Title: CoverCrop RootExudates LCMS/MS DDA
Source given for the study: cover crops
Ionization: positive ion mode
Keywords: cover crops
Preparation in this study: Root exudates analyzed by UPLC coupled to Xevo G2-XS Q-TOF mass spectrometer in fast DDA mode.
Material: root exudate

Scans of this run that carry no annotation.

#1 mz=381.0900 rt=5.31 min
#1 99.0089 98
#2 121.0249 37
#3 129.0621 36
#4 147.1113 39
#5 149.0239 1000
#6 157.0481 83
#7 189.0583 173
#8 190.0633 40
#9 207.0671 366
#10 254.8595 32

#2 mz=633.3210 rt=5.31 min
#1 81.0747 890
#2 89.0625 640
#3 105.0381 609
#4 121.0336 859
#5 147.0724 640
#6 235.1704 781
#7 245.1452 688
#8 519.1486 703
#9 611.4066 1000
#10 612.3127 843

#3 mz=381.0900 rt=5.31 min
#1 111.0499 54
#2 147.1217 78
#3 149.0221 1000
#4 149.0328 312
#5 150.0267 137
#6 157.0526 92
#7 189.0550 106
#8 207.0650 466
#9 222.1250 62
#10 299.0763 90

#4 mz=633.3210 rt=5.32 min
#1 133.0874 538
#2 177.1137 387
#3 241.1088 396
#4 468.0879 396
#5 527.6031 396
#6 564.7730 377
#7 571.3552 424
#8 584.2019 443
#9 611.4229 1000
#10 611.9245 415

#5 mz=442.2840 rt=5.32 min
#1 198.1477 165
#2 207.0755 263
#3 227.1820 206
#4 229.0690 1000
#5 237.0734 193
#6 269.0497 236
#7 297.2555 237
#8 326.0688 193
#9 353.2448 163
#10 370.2592 495

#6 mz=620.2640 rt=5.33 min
#1 89.0630 106
#2 179.0380 85
#3 205.0609 94
#4 367.2267 97
#5 437.2113 1000
#6 438.2261 132
#7 561.1917 291
#8 561.2121 663
#9 561.2336 101
#10 562.2125 652

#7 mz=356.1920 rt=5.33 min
#1 114.0936 323
#2 137.0602 430
#3 176.0735 872
#4 177.0906 318
#5 193.0835 324
#6 230.1145 1000
#7 256.1295 542
#8 274.1407 523
#9 312.1949 680
#10 330.8109 307

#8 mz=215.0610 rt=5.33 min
#1 111.0427 493
#2 119.0845 341
#3 139.0403 399
#4 172.1154 558
#5 173.0655 377
#6 181.0887 391
#7 186.1150 377
#8 186.1245 619
#9 199.1491 413
#10 200.1376 1000

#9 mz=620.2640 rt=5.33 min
#1 151.0435 114
#2 319.1201 107
#3 437.2007 182
#4 437.2217 912
#5 438.2197 249
#6 524.4103 113
#7 527.2447 155
#8 561.2055 1000
#9 562.2081 152
#10 577.3993 108

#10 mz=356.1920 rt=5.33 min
#1 137.0582 496
#2 176.0662 627
#3 195.1557 811
#4 229.0563 482
#5 230.1119 1000
#6 274.1447 860
#7 297.1747 420
#8 312.1928 594
#9 315.0980 490
#10 356.1901 443

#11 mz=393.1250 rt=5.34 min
#1 180.1134 228
#2 215.0581 494
#3 229.0794 251
#4 231.0944 389
#5 273.0887 645
#6 273.1013 1000
#7 276.0959 271
#8 289.1067 310
#9 315.0501 209
#10 335.1103 419

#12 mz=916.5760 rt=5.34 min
#1 89.0636 73
#2 133.0853 165
#3 133.0960 75
#4 177.1108 197
#5 309.1890 51
#6 353.2188 65
#7 899.5443 263
#8 900.5321 112
#9 900.5656 94
#10 916.5723 1000

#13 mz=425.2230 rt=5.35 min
#1 107.0829 115
#2 114.0927 1000
#3 149.0605 122
#4 155.1274 136
#5 208.0742 187
#6 268.2195 132
#7 333.2700 124
#8 341.2541 134
#9 351.2287 165
#10 407.2417 246

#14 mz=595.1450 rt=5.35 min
#1 140.0667 575
#2 200.0746 425
#3 207.0625 575
#4 229.0494 644
#5 229.0610 725
#6 277.1348 451
#7 339.0657 513
#8 363.0715 433
#9 421.1087 628
#10 479.1554 1000

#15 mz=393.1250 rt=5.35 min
#1 114.0927 210
#2 194.1578 204
#3 215.0555 480
#4 217.1247 271
#5 228.0324 228
#6 242.1495 178
#7 273.0957 1000
#8 289.1091 369
#9 335.1148 395
#10 353.1481 180

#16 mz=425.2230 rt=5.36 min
#1 100.1140 321
#2 114.0907 951
#3 114.1015 299
#4 207.0663 341
#5 210.1513 333
#6 220.1953 418
#7 229.1511 333
#8 293.2249 280
#9 407.2173 292
#10 425.2220 1000

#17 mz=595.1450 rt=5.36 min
#1 179.0309 1000
#2 215.0514 670
#3 229.0477 947
#4 347.0711 553
#5 421.1092 654
#6 421.1251 611
#7 491.1183 711
#8 531.5763 542
#9 574.9502 564
#10 578.2571 500

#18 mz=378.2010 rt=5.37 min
#1 121.1039 88
#2 163.1490 46
#3 180.1742 265
#4 181.1753 44
#5 198.1857 1000
#6 199.1908 88
#7 216.1978 142
#8 280.2639 752
#9 281.2682 147
#10 298.2771 96

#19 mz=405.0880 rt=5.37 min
#1 101.0222 174
#2 149.0215 221
#3 149.0296 141
#4 159.0652 199
#5 207.0671 129
#6 247.0592 1000
#7 248.0607 99
#8 265.1071 278
#9 305.0939 80
#10 345.1957 61

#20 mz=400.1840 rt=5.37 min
#1 198.1897 63
#2 229.1253 34
#3 238.1787 46
#4 280.2677 71
#5 280.2828 28
#6 302.2420 109
#7 302.2576 71
#8 320.2557 1000
#9 321.2607 148
#10 382.2229 30

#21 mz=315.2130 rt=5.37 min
#1 91.0560 41
#2 107.0607 1000
#3 151.0561 39
#4 189.1378 169
#5 189.1475 100
#6 198.1463 41
#7 213.0649 35
#8 233.1699 183
#9 234.1773 55
#10 271.2167 37

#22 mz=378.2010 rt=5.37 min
#1 107.0857 59
#2 121.1010 39
#3 163.1468 45
#4 180.1754 332
#5 198.1858 1000
#6 199.1926 113
#7 216.1946 112
#8 280.2636 812
#9 281.2686 106
#10 298.2745 149

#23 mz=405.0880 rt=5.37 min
#1 101.0226 185
#2 149.0232 286
#3 159.0661 423
#4 160.0726 73
#5 207.0608 89
#6 207.0719 141
#7 247.0572 1000
#8 248.0604 102
#9 265.1074 406
#10 287.0872 64

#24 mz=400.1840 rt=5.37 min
#1 159.0640 42
#2 180.1789 56
#3 198.1840 47
#4 198.1996 31
#5 238.1774 69
#6 280.2598 82
#7 302.2347 48
#8 302.2480 56
#9 320.2570 1000
#10 321.2557 107

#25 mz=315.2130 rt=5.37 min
#1 107.0614 1000
#2 114.0956 52
#3 121.1050 67
#4 169.1330 78
#5 175.0419 45
#6 178.0180 47
#7 188.0354 44
#8 189.1336 154
#9 233.1712 111
#10 300.0630 98

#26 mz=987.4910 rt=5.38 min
#1 201.1639 39
#2 249.1458 34
#3 437.3040 36
#4 467.3113 49
#5 485.3267 194
#6 486.3288 51
#7 487.3411 31
#8 503.3366 1000
#9 504.3382 270
#10 841.4216 65

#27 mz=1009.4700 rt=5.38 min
#1 427.3075 7
#2 580.1843 13
#3 601.2022 7
#4 655.3347 8
#5 780.1507 6
#6 808.7734 6
#7 865.9348 7
#8 909.3818 9
#9 978.2865 10
#10 1009.4618 1000

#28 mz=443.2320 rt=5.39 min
#1 141.9798 214
#2 191.0195 167
#3 207.0730 275
#4 229.0659 1000
#5 230.0749 177
#6 242.2139 202
#7 245.1069 177
#8 320.2705 161
#9 322.2739 202
#10 402.2070 164

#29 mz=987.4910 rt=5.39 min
#1 249.1482 57
#2 455.3120 65
#3 455.3336 42
#4 467.3102 147
#5 467.3290 71
#6 485.3253 245
#7 486.3302 85
#8 503.3380 1000
#9 504.3309 52
#10 504.3453 151

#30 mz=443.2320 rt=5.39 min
#1 151.0398 175
#2 174.1626 188
#3 229.0657 1000
#4 241.2044 250
#5 279.0763 281
#6 323.7535 240
#7 362.6931 226
#8 368.2690 315
#9 398.0945 308
#10 443.2290 458
